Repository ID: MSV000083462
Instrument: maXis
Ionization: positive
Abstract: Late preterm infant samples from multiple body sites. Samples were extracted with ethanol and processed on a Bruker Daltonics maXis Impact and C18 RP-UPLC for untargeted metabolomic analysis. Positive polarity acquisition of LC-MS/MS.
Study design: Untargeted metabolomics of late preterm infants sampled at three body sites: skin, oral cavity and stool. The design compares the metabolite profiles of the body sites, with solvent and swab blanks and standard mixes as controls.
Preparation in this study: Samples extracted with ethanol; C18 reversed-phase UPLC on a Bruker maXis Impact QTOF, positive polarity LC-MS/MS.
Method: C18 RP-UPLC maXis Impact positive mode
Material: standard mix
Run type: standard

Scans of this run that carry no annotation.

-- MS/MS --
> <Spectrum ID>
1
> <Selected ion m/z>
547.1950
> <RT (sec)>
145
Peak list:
m/z 233.0804, abundance 13
m/z 337.0423, abundance 2
m/z 337.1042, abundance 100
m/z 338.1075, abundance 16

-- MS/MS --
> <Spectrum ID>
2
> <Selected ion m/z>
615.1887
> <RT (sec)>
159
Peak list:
m/z 156.0112, abundance 3
m/z 271.0304, abundance 3
m/z 301.0727, abundance 12
m/z 302.0741, abundance 2
m/z 337.1044, abundance 100
m/z 338.1078, abundance 21
m/z 339.1088, abundance 2

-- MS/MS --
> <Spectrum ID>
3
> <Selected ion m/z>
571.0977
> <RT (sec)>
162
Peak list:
m/z 149.0621, abundance 5
m/z 156.0108, abundance 13
m/z 271.0355, abundance 6
m/z 279.0957, abundance 5
m/z 293.0139, abundance 12
m/z 301.0741, abundance 100
m/z 302.0780, abundance 14
m/z 303.0755, abundance 13
m/z 334.1030, abundance 4
m/z 337.1028, abundance 24
m/z 344.9985, abundance 8
m/z 363.0113, abundance 13
m/z 365.1362, abundance 29

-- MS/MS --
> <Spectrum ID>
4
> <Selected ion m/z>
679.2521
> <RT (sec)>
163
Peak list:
m/z 149.0581, abundance 2
m/z 337.1039, abundance 51
m/z 338.1074, abundance 12
m/z 365.0288, abundance 2
m/z 365.1351, abundance 100
m/z 366.1389, abundance 25
m/z 367.1435, abundance 2
m/z 391.0841, abundance 2

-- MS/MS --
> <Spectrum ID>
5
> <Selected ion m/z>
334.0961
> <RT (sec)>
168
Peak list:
m/z 105.0333, abundance 31
m/z 106.0351, abundance 2
m/z 149.0594, abundance 100
m/z 150.0632, abundance 12
m/z 197.0100, abundance 3
m/z 215.0216, abundance 9

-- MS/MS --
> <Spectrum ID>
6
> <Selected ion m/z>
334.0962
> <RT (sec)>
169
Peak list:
m/z 105.0340, abundance 38
m/z 149.0592, abundance 100
m/z 150.0625, abundance 8
m/z 151.0649, abundance 3
m/z 179.0000, abundance 4
m/z 197.0121, abundance 3
m/z 215.0229, abundance 10
m/z 285.0646, abundance 2

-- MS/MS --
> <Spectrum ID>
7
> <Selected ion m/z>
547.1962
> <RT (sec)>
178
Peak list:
m/z 149.0557, abundance 2
m/z 233.0781, abundance 15
m/z 234.0856, abundance 2
m/z 337.1047, abundance 100
m/z 338.1089, abundance 22
m/z 339.1095, abundance 3
m/z 407.0585, abundance 4

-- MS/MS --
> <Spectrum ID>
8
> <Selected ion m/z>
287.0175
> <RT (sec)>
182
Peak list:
m/z 65.0398, abundance 3
m/z 92.0499, abundance 65
m/z 93.0533, abundance 5
m/z 108.0444, abundance 100
m/z 109.0473, abundance 7
m/z 110.0603, abundance 10
m/z 120.0558, abundance 4
m/z 130.0165, abundance 10
m/z 132.0137, abundance 4
m/z 156.0111, abundance 96
m/z 157.0139, abundance 7
m/z 158.0078, abundance 5

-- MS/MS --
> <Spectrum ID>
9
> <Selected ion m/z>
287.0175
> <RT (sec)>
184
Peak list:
m/z 65.0398, abundance 3
m/z 80.0498, abundance 3
m/z 92.0497, abundance 69
m/z 93.0529, abundance 5
m/z 108.0444, abundance 100
m/z 109.0478, abundance 6
m/z 110.0601, abundance 12
m/z 120.0559, abundance 5
m/z 130.0165, abundance 10
m/z 132.0141, abundance 3
m/z 156.0113, abundance 87
m/z 157.0145, abundance 7
m/z 158.0074, abundance 4

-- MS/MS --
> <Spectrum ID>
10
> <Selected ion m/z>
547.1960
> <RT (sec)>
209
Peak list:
m/z 215.0252, abundance 3
m/z 233.0773, abundance 15
m/z 337.0467, abundance 2
m/z 337.1045, abundance 100
m/z 338.1067, abundance 20
m/z 407.0559, abundance 3

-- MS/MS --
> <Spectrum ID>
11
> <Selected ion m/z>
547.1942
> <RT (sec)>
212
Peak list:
m/z 149.0595, abundance 4
m/z 233.0783, abundance 19
m/z 285.0649, abundance 2
m/z 337.1041, abundance 100
m/z 338.1074, abundance 20
m/z 339.1137, abundance 4

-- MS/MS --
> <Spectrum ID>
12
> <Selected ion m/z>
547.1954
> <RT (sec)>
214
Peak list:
m/z 233.0774, abundance 14
m/z 234.0819, abundance 3
m/z 337.1045, abundance 100
m/z 338.0735, abundance 3
m/z 338.1079, abundance 18
m/z 339.1142, abundance 3

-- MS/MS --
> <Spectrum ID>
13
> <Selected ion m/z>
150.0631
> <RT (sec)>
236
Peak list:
m/z 77.0399, abundance 18
m/z 95.0499, abundance 23
m/z 105.0348, abundance 100
m/z 106.0442, abundance 5
m/z 122.0207, abundance 3

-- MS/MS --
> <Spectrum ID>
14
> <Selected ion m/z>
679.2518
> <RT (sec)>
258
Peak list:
m/z 337.1042, abundance 52
m/z 338.1075, abundance 12
m/z 365.1360, abundance 100
m/z 366.1394, abundance 25
m/z 367.1400, abundance 2
m/z 391.0882, abundance 2

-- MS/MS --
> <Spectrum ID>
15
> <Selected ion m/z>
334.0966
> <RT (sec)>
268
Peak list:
m/z 105.0339, abundance 32
m/z 106.0374, abundance 2
m/z 149.0595, abundance 100
m/z 150.0622, abundance 9
m/z 197.0127, abundance 6
m/z 215.0237, abundance 5
m/z 285.0645, abundance 2

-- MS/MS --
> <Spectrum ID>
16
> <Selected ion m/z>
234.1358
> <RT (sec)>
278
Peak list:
m/z 91.0546, abundance 41
m/z 105.0696, abundance 29
m/z 115.0546, abundance 18
m/z 117.0697, abundance 23
m/z 129.0688, abundance 19
m/z 141.0696, abundance 13
m/z 155.0859, abundance 30
m/z 178.0776, abundance 29
m/z 191.0851, abundance 76
m/z 192.0907, abundance 20
m/z 202.0762, abundance 16
m/z 203.0854, abundance 85
m/z 204.0916, abundance 67
m/z 205.0999, abundance 67
m/z 217.1008, abundance 41
m/z 218.1089, abundance 100
m/z 219.1114, abundance 19
m/z 234.1348, abundance 18

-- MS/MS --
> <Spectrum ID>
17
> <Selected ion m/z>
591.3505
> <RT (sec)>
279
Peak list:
m/z 117.0704, abundance 2
m/z 233.1317, abundance 13
m/z 234.1361, abundance 3
m/z 278.1902, abundance 100
m/z 279.1920, abundance 18
m/z 280.1941, abundance 2

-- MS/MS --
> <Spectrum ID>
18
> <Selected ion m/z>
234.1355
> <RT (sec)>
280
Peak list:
m/z 91.0549, abundance 44
m/z 105.0697, abundance 24
m/z 115.0543, abundance 29
m/z 117.0698, abundance 35
m/z 129.0691, abundance 20
m/z 141.0687, abundance 14
m/z 155.0850, abundance 31
m/z 178.0763, abundance 37
m/z 179.0836, abundance 14
m/z 190.0761, abundance 16
m/z 191.0849, abundance 66
m/z 192.0898, abundance 23
m/z 203.0849, abundance 86
m/z 204.0926, abundance 72
m/z 205.1008, abundance 42
m/z 217.1005, abundance 47
m/z 218.1080, abundance 100
m/z 219.1109, abundance 18

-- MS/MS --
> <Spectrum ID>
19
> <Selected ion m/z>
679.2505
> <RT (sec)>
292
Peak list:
m/z 337.1045, abundance 43
m/z 338.1080, abundance 9
m/z 365.1357, abundance 100
m/z 366.1383, abundance 21
m/z 367.1400, abundance 2
m/z 407.0556, abundance 2

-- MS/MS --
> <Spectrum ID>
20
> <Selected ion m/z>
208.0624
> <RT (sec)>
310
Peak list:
m/z 70.9809, abundance 25
m/z 84.9591, abundance 10
m/z 95.0483, abundance 23
m/z 105.0339, abundance 100
m/z 149.0581, abundance 30
m/z 156.0778, abundance 17
m/z 160.9902, abundance 13
m/z 184.1115, abundance 93
m/z 185.1166, abundance 16
m/z 197.0097, abundance 22

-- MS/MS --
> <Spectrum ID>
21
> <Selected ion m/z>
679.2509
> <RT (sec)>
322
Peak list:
m/z 337.1048, abundance 52
m/z 338.1071, abundance 12
m/z 365.1358, abundance 100
m/z 366.1394, abundance 22
m/z 367.1402, abundance 3
m/z 391.0846, abundance 3

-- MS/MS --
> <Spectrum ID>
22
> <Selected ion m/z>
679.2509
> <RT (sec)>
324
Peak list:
m/z 337.1047, abundance 47
m/z 338.1075, abundance 8
m/z 365.1362, abundance 100
m/z 366.1395, abundance 21
m/z 367.1407, abundance 3

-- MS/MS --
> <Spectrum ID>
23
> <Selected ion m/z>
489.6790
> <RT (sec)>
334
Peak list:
m/z 268.0962, abundance 28
m/z 269.0999, abundance 5
m/z 286.1071, abundance 2
m/z 305.0824, abundance 4
m/z 314.0862, abundance 21
m/z 316.0851, abundance 5
m/z 319.0979, abundance 12
m/z 328.1020, abundance 44
m/z 329.1050, abundance 5
m/z 333.1133, abundance 35
m/z 334.0988, abundance 8
m/z 342.1177, abundance 100
m/z 343.1203, abundance 11
m/z 344.1151, abundance 2
m/z 360.0752, abundance 2
m/z 378.0863, abundance 2
m/z 388.1063, abundance 7
m/z 489.6789, abundance 9

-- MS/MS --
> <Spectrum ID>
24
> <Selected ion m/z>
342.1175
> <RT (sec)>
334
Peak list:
m/z 105.0338, abundance 13
m/z 163.0753, abundance 11
m/z 184.1114, abundance 6
m/z 212.1055, abundance 10
m/z 268.0964, abundance 100
m/z 269.0990, abundance 20
m/z 286.1073, abundance 8
m/z 298.0731, abundance 5
m/z 305.0822, abundance 3
m/z 314.0856, abundance 15
m/z 316.0852, abundance 16
m/z 317.0868, abundance 3
m/z 319.0982, abundance 5
m/z 328.1017, abundance 16
m/z 333.1127, abundance 6
m/z 334.0961, abundance 32
m/z 335.0995, abundance 5
m/z 342.1174, abundance 18

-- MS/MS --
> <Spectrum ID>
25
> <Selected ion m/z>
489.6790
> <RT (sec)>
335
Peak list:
m/z 268.0966, abundance 31
m/z 269.1002, abundance 5
m/z 286.1072, abundance 2
m/z 305.0827, abundance 4
m/z 314.0863, abundance 23
m/z 315.0903, abundance 2
m/z 316.0854, abundance 5
m/z 319.0982, abundance 12
m/z 328.1020, abundance 47
m/z 329.1048, abundance 5
m/z 333.1135, abundance 34
m/z 334.0988, abundance 8
m/z 342.1179, abundance 100
m/z 343.1205, abundance 11
m/z 344.1161, abundance 2
m/z 378.0864, abundance 2
m/z 388.1074, abundance 8
m/z 489.6795, abundance 8

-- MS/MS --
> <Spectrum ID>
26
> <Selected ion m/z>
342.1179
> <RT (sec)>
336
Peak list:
m/z 105.0335, abundance 26
m/z 163.0753, abundance 27
m/z 184.1117, abundance 4
m/z 212.1063, abundance 10
m/z 268.0964, abundance 100
m/z 269.0998, abundance 19
m/z 286.1063, abundance 10
m/z 298.0735, abundance 8
m/z 305.0842, abundance 4
m/z 314.0870, abundance 19
m/z 316.0863, abundance 17
m/z 317.0906, abundance 4
m/z 319.0981, abundance 7
m/z 328.1036, abundance 17
m/z 333.1174, abundance 4
m/z 334.0959, abundance 33
m/z 335.0972, abundance 6
m/z 342.1172, abundance 14

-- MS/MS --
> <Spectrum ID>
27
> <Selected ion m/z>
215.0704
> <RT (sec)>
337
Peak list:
m/z 84.9590, abundance 2
m/z 103.0065, abundance 10
m/z 105.0339, abundance 9
m/z 113.9632, abundance 2
m/z 121.0170, abundance 8
m/z 139.0272, abundance 4
m/z 154.0717, abundance 2
m/z 156.0805, abundance 5
m/z 167.0704, abundance 2
m/z 168.0774, abundance 3
m/z 179.0005, abundance 3
m/z 184.1113, abundance 100
m/z 185.1149, abundance 9
m/z 190.0512, abundance 2
m/z 196.1109, abundance 4
m/z 197.0107, abundance 5
m/z 212.1063, abundance 96
m/z 213.1082, abundance 15

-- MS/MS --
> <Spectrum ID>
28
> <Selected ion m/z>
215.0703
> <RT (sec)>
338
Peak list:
m/z 56.9683, abundance 7
m/z 95.0486, abundance 6
m/z 103.0068, abundance 8
m/z 105.0341, abundance 25
m/z 116.9975, abundance 4
m/z 121.0166, abundance 9
m/z 156.0804, abundance 4
m/z 168.0775, abundance 5
m/z 179.0011, abundance 8
m/z 184.1121, abundance 100
m/z 185.1163, abundance 13
m/z 196.1159, abundance 4
m/z 197.0115, abundance 12
m/z 212.0725, abundance 5
m/z 212.1062, abundance 100
m/z 213.1075, abundance 13

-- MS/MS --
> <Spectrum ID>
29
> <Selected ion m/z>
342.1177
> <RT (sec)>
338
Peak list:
m/z 77.0422, abundance 3
m/z 95.0508, abundance 6
m/z 105.0332, abundance 83
m/z 106.0372, abundance 7
m/z 163.0756, abundance 100
m/z 164.0769, abundance 11
m/z 197.0120, abundance 6
m/z 212.1048, abundance 4
m/z 212.9871, abundance 4
m/z 215.0274, abundance 5
m/z 268.0960, abundance 26
m/z 286.1093, abundance 5
m/z 298.0759, abundance 5
m/z 314.0908, abundance 4
m/z 328.1005, abundance 5
m/z 334.0934, abundance 7
m/z 342.1186, abundance 5

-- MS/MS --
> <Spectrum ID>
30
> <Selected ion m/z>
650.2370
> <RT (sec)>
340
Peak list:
m/z 336.1206, abundance 96
m/z 337.1057, abundance 100
m/z 338.1087, abundance 20

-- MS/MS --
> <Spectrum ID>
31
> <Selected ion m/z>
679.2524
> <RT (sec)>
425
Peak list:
m/z 337.1049, abundance 48
m/z 338.1071, abundance 11
m/z 365.1360, abundance 100
m/z 366.1391, abundance 23
m/z 367.1426, abundance 4

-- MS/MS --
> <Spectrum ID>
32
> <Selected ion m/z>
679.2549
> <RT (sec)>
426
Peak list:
m/z 337.1045, abundance 56
m/z 338.1078, abundance 12
m/z 365.1368, abundance 100
m/z 366.1400, abundance 27
m/z 367.1422, abundance 5
m/z 391.0885, abundance 2

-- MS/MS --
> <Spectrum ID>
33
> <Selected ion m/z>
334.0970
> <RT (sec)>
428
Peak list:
m/z 95.0501, abundance 3
m/z 105.0339, abundance 34
m/z 149.0599, abundance 100
m/z 150.0635, abundance 11
m/z 197.0126, abundance 6
m/z 215.0229, abundance 15
m/z 267.0564, abundance 4
m/z 285.0633, abundance 3

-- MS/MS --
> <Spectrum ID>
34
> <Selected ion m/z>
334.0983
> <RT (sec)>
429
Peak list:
m/z 95.0484, abundance 3
m/z 105.0336, abundance 37
m/z 106.0360, abundance 6
m/z 149.0598, abundance 100
m/z 150.0638, abundance 13
m/z 160.9912, abundance 4
m/z 178.9996, abundance 5
m/z 197.0139, abundance 8
m/z 215.0220, abundance 19
m/z 267.0047, abundance 3

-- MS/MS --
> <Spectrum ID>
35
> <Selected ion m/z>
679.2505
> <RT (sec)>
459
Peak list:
m/z 337.1042, abundance 57
m/z 338.1083, abundance 10
m/z 365.1363, abundance 100
m/z 366.1391, abundance 28
m/z 367.1439, abundance 3

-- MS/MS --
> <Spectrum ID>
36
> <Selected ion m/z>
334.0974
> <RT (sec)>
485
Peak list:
m/z 105.0336, abundance 31
m/z 149.0598, abundance 100
m/z 150.0625, abundance 9
m/z 197.0125, abundance 5

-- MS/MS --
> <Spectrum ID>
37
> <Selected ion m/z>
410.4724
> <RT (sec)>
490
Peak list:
m/z 410.4716, abundance 100

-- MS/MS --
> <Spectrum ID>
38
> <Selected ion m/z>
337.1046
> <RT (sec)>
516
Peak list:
m/z 335.1819, abundance 5
m/z 337.1045, abundance 100

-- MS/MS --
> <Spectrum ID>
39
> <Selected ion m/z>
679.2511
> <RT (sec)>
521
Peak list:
m/z 337.1049, abundance 50
m/z 338.1060, abundance 9
m/z 365.1359, abundance 100
m/z 366.1374, abundance 21
m/z 367.1431, abundance 4

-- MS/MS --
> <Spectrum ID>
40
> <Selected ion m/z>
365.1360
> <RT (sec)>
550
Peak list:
m/z 243.1012, abundance 3
m/z 365.1363, abundance 100

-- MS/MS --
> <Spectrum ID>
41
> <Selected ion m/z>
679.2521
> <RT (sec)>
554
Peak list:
m/z 337.1050, abundance 54
m/z 338.1102, abundance 10
m/z 365.1354, abundance 100
m/z 366.1390, abundance 21
m/z 367.1458, abundance 3

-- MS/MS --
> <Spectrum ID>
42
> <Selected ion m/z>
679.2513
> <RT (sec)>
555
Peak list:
m/z 337.1048, abundance 44
m/z 338.1072, abundance 11
m/z 365.1361, abundance 100
m/z 366.1399, abundance 22
m/z 367.1388, abundance 3

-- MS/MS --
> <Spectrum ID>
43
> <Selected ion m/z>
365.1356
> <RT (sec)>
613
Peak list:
m/z 243.1022, abundance 5
m/z 365.1361, abundance 100

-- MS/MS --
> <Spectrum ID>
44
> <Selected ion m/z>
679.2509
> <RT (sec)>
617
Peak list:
m/z 337.1042, abundance 46
m/z 338.1061, abundance 11
m/z 365.1361, abundance 100
m/z 366.1392, abundance 22
m/z 367.1397, abundance 4

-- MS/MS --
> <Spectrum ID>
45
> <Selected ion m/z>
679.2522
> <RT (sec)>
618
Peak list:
m/z 337.1044, abundance 43
m/z 338.1039, abundance 6
m/z 339.1116, abundance 2
m/z 365.1353, abundance 100
m/z 366.1387, abundance 20
m/z 367.1404, abundance 3

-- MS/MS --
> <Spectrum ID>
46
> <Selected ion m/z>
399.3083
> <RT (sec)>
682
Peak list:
m/z 115.9630, abundance 13
m/z 116.9730, abundance 6
m/z 352.6824, abundance 12
m/z 399.3095, abundance 100

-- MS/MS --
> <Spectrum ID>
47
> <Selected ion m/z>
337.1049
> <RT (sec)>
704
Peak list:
m/z 133.9759, abundance 4
m/z 157.9858, abundance 3
m/z 335.1842, abundance 17
m/z 335.2172, abundance 6
m/z 337.1042, abundance 100

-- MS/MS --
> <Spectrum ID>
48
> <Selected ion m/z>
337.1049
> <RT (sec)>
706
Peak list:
m/z 115.9626, abundance 4
m/z 133.9743, abundance 4
m/z 335.1823, abundance 11
m/z 337.1065, abundance 100

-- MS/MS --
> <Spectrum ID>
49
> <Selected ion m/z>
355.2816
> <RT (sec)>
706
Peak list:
m/z 105.0341, abundance 5
m/z 115.9637, abundance 13
m/z 125.0817, abundance 5
m/z 133.9740, abundance 7
m/z 353.2694, abundance 8
m/z 355.2823, abundance 100

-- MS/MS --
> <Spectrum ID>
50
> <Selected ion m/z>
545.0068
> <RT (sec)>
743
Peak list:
m/z 105.0327, abundance 6
m/z 149.0598, abundance 20
m/z 150.0623, abundance 5
m/z 179.0025, abundance 8
m/z 197.0117, abundance 13
m/z 215.0210, abundance 13
m/z 266.9070, abundance 6
m/z 267.0572, abundance 16
m/z 269.0315, abundance 5
m/z 285.0637, abundance 11
m/z 337.1035, abundance 31
m/z 338.1098, abundance 5
m/z 371.0793, abundance 19
m/z 389.0916, abundance 19
m/z 399.0756, abundance 100
m/z 400.0771, abundance 20
m/z 417.0854, abundance 65
m/z 418.0877, abundance 13

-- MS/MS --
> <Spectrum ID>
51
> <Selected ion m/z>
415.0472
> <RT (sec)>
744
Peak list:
m/z 105.0338, abundance 34
m/z 106.0376, abundance 2
m/z 149.0596, abundance 100
m/z 150.0633, abundance 10
m/z 150.9827, abundance 10
m/z 168.9947, abundance 5
m/z 176.9970, abundance 2
m/z 195.0106, abundance 8
m/z 212.9841, abundance 13
m/z 220.9909, abundance 3
m/z 230.9946, abundance 5
m/z 237.0060, abundance 3
m/z 238.9993, abundance 22
m/z 240.0052, abundance 2
m/z 257.0074, abundance 4
m/z 265.0168, abundance 4
m/z 283.0261, abundance 24
m/z 415.0483, abundance 3

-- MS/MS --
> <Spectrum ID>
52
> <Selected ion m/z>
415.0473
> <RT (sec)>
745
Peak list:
m/z 105.0339, abundance 39
m/z 106.0362, abundance 3
m/z 149.0598, abundance 100
m/z 150.0623, abundance 15
m/z 150.9824, abundance 11
m/z 168.9950, abundance 4
m/z 194.9762, abundance 5
m/z 195.0094, abundance 10
m/z 212.9849, abundance 14
m/z 215.0236, abundance 2
m/z 220.9923, abundance 3
m/z 230.9933, abundance 7
m/z 238.9992, abundance 18
m/z 257.0117, abundance 5
m/z 265.0135, abundance 7
m/z 283.0263, abundance 28
m/z 415.0516, abundance 2

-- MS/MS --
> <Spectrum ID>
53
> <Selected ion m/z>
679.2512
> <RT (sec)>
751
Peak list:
m/z 337.1042, abundance 45
m/z 338.1084, abundance 10
m/z 365.1362, abundance 100
m/z 366.1388, abundance 25
m/z 367.1440, abundance 2
